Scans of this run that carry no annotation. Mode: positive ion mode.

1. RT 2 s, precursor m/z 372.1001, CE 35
peaks <- data.frame(mz = c(91.0578, 73.0472, 356.0716, 286.0106, 285.0107, 269.9788, 92.0572, 74.0468, 268.9790, 355.0717, 92.0609, 74.0506, 300.0633, 267.0002, 267.9994, 149.0452, 75.0264, 299.0624, 167.0561, 111.0440, 61.0107, 266.0200),
  intensity = c(1000, 950, 724, 634, 434, 206, 149, 146, 133, 92, 90, 89, 58, 38, 33, 33, 32, 32, 31, 30, 26, 23))

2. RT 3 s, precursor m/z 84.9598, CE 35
peaks <- data.frame(mz = c(72.7648, 82.4328, 55.7476, 54.0402),
  intensity = c(1000, 972, 915, 905))

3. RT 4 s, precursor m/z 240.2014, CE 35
peaks <- data.frame(mz = c(150.0003, 149.9920, 150.0093, 149.9674, 150.0942, 149.9753),
  intensity = c(1000, 800, 756, 702, 673, 649))

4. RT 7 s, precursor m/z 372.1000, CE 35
peaks <- data.frame(mz = c(73.0472, 91.0578, 356.0715, 286.0107, 285.0106, 269.9791, 74.0468, 268.9786, 92.0572, 74.0505, 355.0716, 92.0610, 300.0631, 268.0005, 61.0107, 75.0264, 284.0316, 149.0453, 167.0558, 357.0697, 266.9998, 93.0370),
  intensity = c(1000, 930, 867, 726, 450, 231, 159, 146, 141, 109, 96, 86, 64, 58, 51, 39, 37, 35, 34, 33, 32, 32))

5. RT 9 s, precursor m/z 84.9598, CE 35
peaks <- data.frame(mz = c(80.4034, 60.6646, 61.2079, 63.6914, 67.9869, 68.6275, 66.2026),
  intensity = c(1000, 876, 874, 865, 852, 815, 804))

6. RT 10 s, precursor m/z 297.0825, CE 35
peaks <- data.frame(mz = c(283.0313, 281.0521, 267.0002, 73.0472, 91.0576, 225.0437, 265.0212, 57.0702, 66.0958, 265.2122, 54.0579),
  intensity = c(1000, 832, 757, 691, 295, 225, 127, 102, 97, 92, 82))

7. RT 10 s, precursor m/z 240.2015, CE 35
peaks <- data.frame(mz = c(208.2513, 70.1028, 234.8156, 71.9478),
  intensity = c(1000, 978, 874, 850))

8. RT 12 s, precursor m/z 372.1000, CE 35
peaks <- data.frame(mz = c(73.0472, 91.0578, 356.0718, 286.0107, 285.0106, 269.9795, 92.0570, 74.0468, 268.9789, 74.0506, 355.0713, 92.0607, 300.0629, 61.0104, 75.0263, 299.0619, 284.0323, 268.0002, 74.0526, 149.0450, 266.9998, 93.0368),
  intensity = c(1000, 938, 816, 717, 483, 179, 155, 130, 126, 124, 93, 84, 63, 48, 41, 38, 37, 34, 33, 32, 28, 25))

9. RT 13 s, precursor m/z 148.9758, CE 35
peaks <- data.frame(mz = c(84.9601, 97.0081, 56.9651, 111.0235, 78.9973, 125.0028, 60.9868, 102.9707, 106.9926, 93.0701, 144.0889, 98.0496, 116.9146, 52.0617),
  intensity = c(1000, 303, 247, 246, 216, 146, 102, 86, 76, 50, 48, 45, 44, 44))

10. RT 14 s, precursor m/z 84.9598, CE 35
peaks <- data.frame(mz = c(52.2751, 67.0545, 53.8604, 56.9650),
  intensity = c(1000, 992, 922, 895))

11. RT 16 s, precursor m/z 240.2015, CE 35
peaks <- data.frame(mz = c(132.8935, 135.9580, 221.9347, 68.9598),
  intensity = c(1000, 980, 975, 869))

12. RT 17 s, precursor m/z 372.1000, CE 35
peaks <- data.frame(mz = c(73.0472, 91.0578, 356.0718, 286.0107, 285.0107, 269.9790, 268.9794, 74.0469, 92.0571, 74.0505, 92.0608, 355.0722, 300.0634, 75.0262, 149.0451, 304.0215, 61.0105, 268.0002, 62.9898, 299.0629, 267.0004, 283.0312),
  intensity = c(1000, 856, 645, 631, 413, 202, 176, 150, 138, 106, 103, 89, 63, 43, 42, 40, 37, 35, 34, 27, 27, 23))

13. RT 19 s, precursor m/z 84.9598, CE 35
peaks <- data.frame(mz = c(58.4869, 54.9548, 70.2106),
  intensity = c(1000, 922, 874))

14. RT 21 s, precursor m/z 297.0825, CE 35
peaks <- data.frame(mz = c(266.9999, 283.0318, 73.0472, 281.0522, 91.0576, 265.0211, 225.0440, 159.8664, 109.9943, 224.2816, 75.9469, 254.7510, 126.8734, 149.9051, 126.8341, 69.9103, 57.0102, 76.0478),
  intensity = c(1000, 884, 826, 753, 338, 212, 141, 105, 102, 97, 95, 94, 92, 90, 88, 88, 82, 82))

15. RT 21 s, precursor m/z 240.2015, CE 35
peaks <- data.frame(mz = c(173.5459, 119.5008, 123.6014, 188.3072, 156.2385, 105.5771, 57.4709, 53.2978, 75.1501, 92.1123, 75.5838),
  intensity = c(1000, 451, 436, 418, 402, 399, 381, 374, 344, 329, 324))

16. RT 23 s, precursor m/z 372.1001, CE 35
peaks <- data.frame(mz = c(73.0472, 91.0578, 356.0717, 286.0107, 285.0107, 269.9795, 74.0468, 268.9790, 92.0571, 74.0505, 92.0609, 355.0718, 300.0628, 75.0262, 61.0105, 268.0001, 149.0449, 357.0690, 129.0549, 284.0326, 266.0201, 287.0080),
  intensity = c(1000, 905, 739, 609, 399, 185, 168, 136, 127, 105, 91, 82, 57, 47, 46, 43, 42, 30, 30, 26, 24, 22))

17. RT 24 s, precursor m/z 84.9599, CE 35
peaks <- data.frame(mz = c(82.2144, 61.8880, 72.7808, 51.2110),
  intensity = c(1000, 899, 899, 843))

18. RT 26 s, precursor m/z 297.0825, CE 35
peaks <- data.frame(mz = c(283.0313, 281.0521, 266.9999, 73.0472, 91.0579, 225.0436, 265.0213, 81.0951, 60.0909, 91.0605, 112.8626, 94.9578, 75.0774, 116.1002),
  intensity = c(1000, 915, 823, 813, 466, 260, 169, 110, 110, 100, 100, 98, 95, 89))

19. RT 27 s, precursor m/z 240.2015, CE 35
peaks <- data.frame(mz = c(102.9806, 78.0438, 159.1669, 66.9849, 117.8656),
  intensity = c(1000, 992, 865, 846, 846))

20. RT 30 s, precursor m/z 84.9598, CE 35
peaks <- data.frame(mz = c(55.1628, 80.7139, 67.0544, 59.6720, 82.5620, 56.2385, 68.7870),
  intensity = c(1000, 933, 905, 890, 862, 843, 795))

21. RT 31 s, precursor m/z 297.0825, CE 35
peaks <- data.frame(mz = c(283.0315, 267.0002, 281.0521, 73.0472, 91.0576, 225.0431, 265.0207, 227.0228, 161.1678, 209.0118, 255.1757, 89.9152, 195.0395, 137.1777),
  intensity = c(1000, 793, 683, 643, 321, 205, 124, 108, 102, 101, 90, 82, 80, 79))

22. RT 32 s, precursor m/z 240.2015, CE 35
peaks <- data.frame(mz = c(84.9600, 127.8589, 54.2095, 154.4776, 54.2858, 70.3163, 180.5542, 50.2865, 52.3003, 65.8261, 184.5491, 105.3167, 102.8296),
  intensity = c(1000, 366, 365, 362, 331, 329, 317, 315, 312, 310, 309, 307, 304))

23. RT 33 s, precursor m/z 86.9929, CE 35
peaks <- data.frame(mz = c(69.0701, 60.9036, 72.4331),
  intensity = c(1000, 482, 465))

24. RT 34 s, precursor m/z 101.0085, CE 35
peaks <- data.frame(mz = c(55.0544, 59.0493, 70.9336, 72.0605, 57.0702),
  intensity = c(1000, 972, 313, 269, 258))

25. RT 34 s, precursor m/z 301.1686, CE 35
peaks <- data.frame(mz = c(72.0812, 301.1697, 84.9601, 56.9650, 238.2124, 50.0587, 112.0064, 169.9441),
  intensity = c(1000, 914, 639, 294, 137, 130, 124, 116))

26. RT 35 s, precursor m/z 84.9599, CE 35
peaks <- data.frame(mz = c(56.9651, 70.6925, 56.2853, 59.6735, 53.9210, 72.5967, 64.8466, 59.6111, 66.2653, 70.9588, 68.4372, 68.1636),
  intensity = c(1000, 356, 318, 294, 281, 273, 269, 268, 261, 260, 251, 250))

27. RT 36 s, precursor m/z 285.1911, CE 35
peaks <- data.frame(mz = c(80.9483, 90.9770, 270.7116, 110.8471, 140.0639, 57.0701, 261.7326, 73.9620, 186.0273, 73.0748),
  intensity = c(1000, 305, 142, 138, 135, 126, 125, 124, 118, 117))

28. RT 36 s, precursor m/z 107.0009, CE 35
peaks <- data.frame(mz = c(74.6160, 50.6521, 72.3020, 74.2891, 79.0543, 98.3787, 63.9510, 59.5606, 91.4586),
  intensity = c(1000, 951, 949, 941, 932, 897, 865, 804, 757))

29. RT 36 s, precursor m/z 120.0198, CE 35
peaks <- data.frame(mz = c(58.8411, 110.7726, 54.2060, 71.1059, 71.2052),
  intensity = c(1000, 928, 909, 896, 838))

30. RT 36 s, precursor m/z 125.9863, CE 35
peaks <- data.frame(mz = c(78.5084, 80.3274, 81.7217, 58.7896, 58.8120, 90.9180, 92.6781, 89.1492, 73.2653, 68.8533, 88.9600, 66.9305, 63.4354),
  intensity = c(1000, 883, 874, 806, 794, 749, 743, 741, 716, 709, 708, 698, 674))

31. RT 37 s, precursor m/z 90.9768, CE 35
peaks <- data.frame(mz = c(62.9821, 63.8729, 90.9770, 72.3578, 66.5650, 69.8733, 56.5537, 63.1160),
  intensity = c(1000, 158, 155, 148, 132, 127, 126, 114))

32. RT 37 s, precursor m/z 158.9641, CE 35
peaks <- data.frame(mz = c(90.9772, 62.9821),
  intensity = c(1000, 15))

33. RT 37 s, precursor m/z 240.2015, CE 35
peaks <- data.frame(mz = c(240.2022, 114.8933, 112.8961, 180.9045, 219.1544, 74.0379, 139.9288, 133.0298, 72.9677, 63.9076, 189.0989),
  intensity = c(1000, 914, 715, 234, 168, 167, 166, 157, 153, 149, 146))

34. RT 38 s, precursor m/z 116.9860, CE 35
peaks <- data.frame(mz = c(72.0810, 57.4744, 51.6894, 63.4227, 100.5913),
  intensity = c(1000, 380, 341, 329, 325))

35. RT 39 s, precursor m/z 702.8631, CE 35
peaks <- data.frame(mz = c(112.8962, 114.8934, 96.9222, 80.9483, 98.9194, 260.8446, 318.8037, 82.9453, 216.9233, 244.8707, 180.9047, 320.8011, 222.8691, 489.5064, 272.7944, 372.7336, 196.8666, 116.8916, 400.7385, 187.0695, 174.8482, 334.7784),
  intensity = c(1000, 413, 321, 187, 175, 79, 65, 56, 54, 51, 49, 43, 41, 38, 38, 38, 36, 36, 36, 35, 34, 34))

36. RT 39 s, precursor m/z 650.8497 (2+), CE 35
peaks <- data.frame(mz = c(112.8962, 114.8935, 96.9223, 302.7462, 286.7721, 320.8015, 260.8455, 180.9039, 98.9193, 288.7694, 244.8711, 302.8309, 418.6656, 318.8032, 378.7609, 222.9150, 115.4553, 80.9481, 304.8279, 149.8797, 116.8914, 1183.1525),
  intensity = c(1000, 340, 177, 67, 67, 66, 57, 54, 52, 51, 47, 46, 45, 45, 42, 37, 37, 36, 36, 34, 34, 33))

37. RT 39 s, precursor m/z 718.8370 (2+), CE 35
peaks <- data.frame(mz = c(112.8962, 114.8936, 318.8041, 96.9222, 116.8912, 566.6113, 376.7638, 1054.3352, 336.7754, 1266.0273, 60.6191, 629.1150, 334.8679, 785.3107, 54.2177, 248.7498, 962.3687, 505.5922, 961.1738, 915.5942, 320.7994, 73.6149),
  intensity = c(1000, 633, 167, 119, 109, 92, 86, 79, 77, 77, 71, 68, 67, 66, 65, 65, 65, 62, 62, 61, 59, 59))

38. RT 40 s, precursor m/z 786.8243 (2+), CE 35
peaks <- data.frame(mz = c(112.8962, 114.8935, 256.8212, 80.9480, 434.6920, 258.8185, 96.9221, 198.8627, 304.8269, 668.5261, 1572.5441, 517.0850, 101.9373, 68.9095, 1250.6102, 376.7341, 243.6223, 144.9327, 74.9556, 113.6717, 58.8751, 63.3965),
  intensity = c(1000, 460, 334, 271, 259, 242, 241, 191, 182, 132, 109, 108, 107, 106, 104, 101, 99, 97, 96, 95, 92, 87))

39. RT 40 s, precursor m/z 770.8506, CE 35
peaks <- data.frame(mz = c(112.8962, 114.8935, 96.9222, 462.7468, 280.9865, 349.4054, 733.7880, 707.4266, 149.8786, 171.1679, 247.1816, 54.0440, 88.9170, 62.0222, 91.0884),
  intensity = c(1000, 413, 160, 106, 96, 96, 95, 89, 80, 80, 78, 74, 73, 67, 64))

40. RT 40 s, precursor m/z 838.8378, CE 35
peaks <- data.frame(mz = c(112.8962, 114.8933, 150.0010, 296.0730, 149.9641, 295.0213, 50.0408, 374.0515, 149.9732, 493.4296, 64.0800, 52.0620, 365.8485, 107.9834, 149.9823, 630.9822, 66.9575),
  intensity = c(1000, 491, 188, 165, 160, 154, 151, 149, 147, 142, 141, 140, 140, 139, 137, 137, 131))

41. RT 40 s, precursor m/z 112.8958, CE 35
peaks <- data.frame(mz = c(67.0544, 95.0858, 54.0228, 87.1015, 108.0504),
  intensity = c(1000, 548, 482, 340, 328))

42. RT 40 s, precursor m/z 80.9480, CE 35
peaks <- data.frame(mz = c(79.0547, 80.9481, 53.0388),
  intensity = c(1000, 653, 387))

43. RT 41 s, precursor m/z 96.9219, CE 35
peaks <- data.frame(mz = c(68.6120, 93.8007, 86.3098, 79.2157, 90.1409, 65.7640, 72.9365, 73.5194),
  intensity = c(1000, 952, 894, 860, 782, 771, 748, 743))

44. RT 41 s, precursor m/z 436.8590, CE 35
peaks <- data.frame(mz = c(192.0250, 142.9485, 174.0143, 124.9383, 290.0024, 174.9989, 62.9820, 426.8883, 266.2548, 128.9454, 57.9903, 311.9808, 142.0109, 139.0436),
  intensity = c(1000, 316, 97, 36, 33, 30, 24, 22, 21, 21, 20, 20, 20, 20))

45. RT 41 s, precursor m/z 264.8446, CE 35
peaks <- data.frame(mz = c(81.0702, 231.0210, 82.0475, 127.8672, 58.8981, 64.0865),
  intensity = c(1000, 961, 938, 914, 879, 874))

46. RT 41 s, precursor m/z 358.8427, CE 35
peaks <- data.frame(mz = c(98.9846, 260.0279, 341.3070, 122.8342, 50.0790, 211.1267, 176.9023, 198.9751, 348.7740, 212.2295, 162.0254),
  intensity = c(1000, 344, 177, 167, 166, 164, 158, 154, 150, 150, 149))

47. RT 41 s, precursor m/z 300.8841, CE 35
peaks <- data.frame(mz = c(149.9945, 150.0218, 225.2119, 114.0855, 236.2202, 133.0391, 147.0618, 64.0959, 113.9640),
  intensity = c(1000, 799, 793, 752, 751, 728, 719, 679, 670))

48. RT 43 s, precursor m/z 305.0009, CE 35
peaks <- data.frame(mz = c(286.9895, 127.9599, 224.1283, 294.7231, 71.0906, 94.0511, 53.9814),
  intensity = c(1000, 936, 877, 861, 851, 785, 767))

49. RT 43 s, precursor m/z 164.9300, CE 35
peaks <- data.frame(mz = c(118.0866, 81.0701, 109.1014, 84.0915, 145.9897),
  intensity = c(1000, 523, 521, 402, 372))

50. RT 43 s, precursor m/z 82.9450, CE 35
peaks <- data.frame(mz = c(65.0535, 58.8925, 53.0269, 61.8995),
  intensity = c(1000, 940, 889, 811))

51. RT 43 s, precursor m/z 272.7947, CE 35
peaks <- data.frame(mz = c(98.9846, 75.0443, 93.0339, 212.0674, 219.0069, 184.0642, 149.9774, 210.0294, 111.0447, 69.0338, 149.9988, 104.1076, 115.0758, 149.1941, 121.0288, 140.9857),
  intensity = c(1000, 835, 736, 727, 667, 644, 612, 608, 581, 573, 563, 561, 556, 552, 538, 507))

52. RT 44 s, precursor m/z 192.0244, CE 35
peaks <- data.frame(mz = c(62.9818, 123.2044, 64.5408, 164.4770, 51.3970),
  intensity = c(1000, 782, 755, 714, 671))

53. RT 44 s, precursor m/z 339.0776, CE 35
peaks <- data.frame(mz = c(192.0249, 174.0142, 62.9820, 72.0810, 174.9979, 62.9155, 61.9288, 226.9813, 178.0619, 192.0541),
  intensity = c(1000, 126, 82, 62, 61, 38, 37, 37, 37, 35))

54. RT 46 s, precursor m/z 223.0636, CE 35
peaks <- data.frame(mz = c(112.0510, 95.0244, 69.0451),
  intensity = c(1000, 32, 11))

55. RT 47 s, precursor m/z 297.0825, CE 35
peaks <- data.frame(mz = c(283.0316, 266.9995, 281.0520, 73.0471, 91.0575, 225.0434, 149.9958, 265.0199, 70.0039, 228.7900, 192.9586),
  intensity = c(1000, 796, 685, 637, 337, 259, 144, 123, 118, 106, 100))

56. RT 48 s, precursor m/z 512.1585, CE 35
peaks <- data.frame(mz = c(365.1074, 510.2552, 92.8715, 80.9194, 51.9299),
  intensity = c(1000, 267, 227, 191, 183))

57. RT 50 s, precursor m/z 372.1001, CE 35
peaks <- data.frame(mz = c(73.0472, 91.0578, 356.0716, 286.0107, 285.0106, 269.9789, 74.0468, 92.0572, 268.9790, 355.0707, 74.0504, 92.0610, 300.0642, 61.0106, 267.9996, 167.0559, 299.0626, 75.0264, 123.0556, 267.0001, 136.0623, 101.0600),
  intensity = c(1000, 972, 777, 749, 469, 224, 177, 133, 117, 102, 86, 77, 68, 44, 43, 39, 39, 37, 36, 36, 32, 31))

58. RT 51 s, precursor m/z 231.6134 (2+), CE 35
peaks <- data.frame(mz = c(128.0712, 82.0656, 199.1084, 262.1407, 173.0927, 302.1359, 244.1300, 84.0448, 239.1035, 84.0812, 90.0554, 129.0744, 70.0655, 153.1029, 257.1140, 191.1032, 193.0979, 129.0665, 227.1036, 284.1251, 83.0608, 263.1443),
  intensity = c(1000, 521, 272, 268, 217, 116, 101, 100, 69, 58, 58, 53, 50, 44, 43, 42, 38, 37, 31, 30, 26, 24))

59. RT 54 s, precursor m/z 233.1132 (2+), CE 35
peaks <- data.frame(mz = c(57.0338, 70.0655, 59.0495, 197.0926, 115.0871, 115.0756, 233.1142, 116.0709, 81.0702, 128.0709, 71.0494, 101.1877, 157.1224, 101.0235, 290.4321, 338.1895, 186.2791, 348.0746, 84.7695, 159.8310, 152.0705, 54.3249),
  intensity = c(1000, 512, 380, 380, 308, 118, 113, 110, 99, 91, 74, 68, 67, 66, 60, 60, 59, 56, 54, 54, 53, 52))

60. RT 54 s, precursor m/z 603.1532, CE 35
peaks <- data.frame(mz = c(145.0498, 85.0286, 175.9810, 179.8765, 60.9612),
  intensity = c(1000, 895, 379, 375, 363))

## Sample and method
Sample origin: Vibrio cholerae
MS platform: Thermo Fusion Orbitrap
Sample: strain: N16961 background; method: rp pos; material: bacterial cells; sample source: Bacterial origin; factor: mutanat
Study: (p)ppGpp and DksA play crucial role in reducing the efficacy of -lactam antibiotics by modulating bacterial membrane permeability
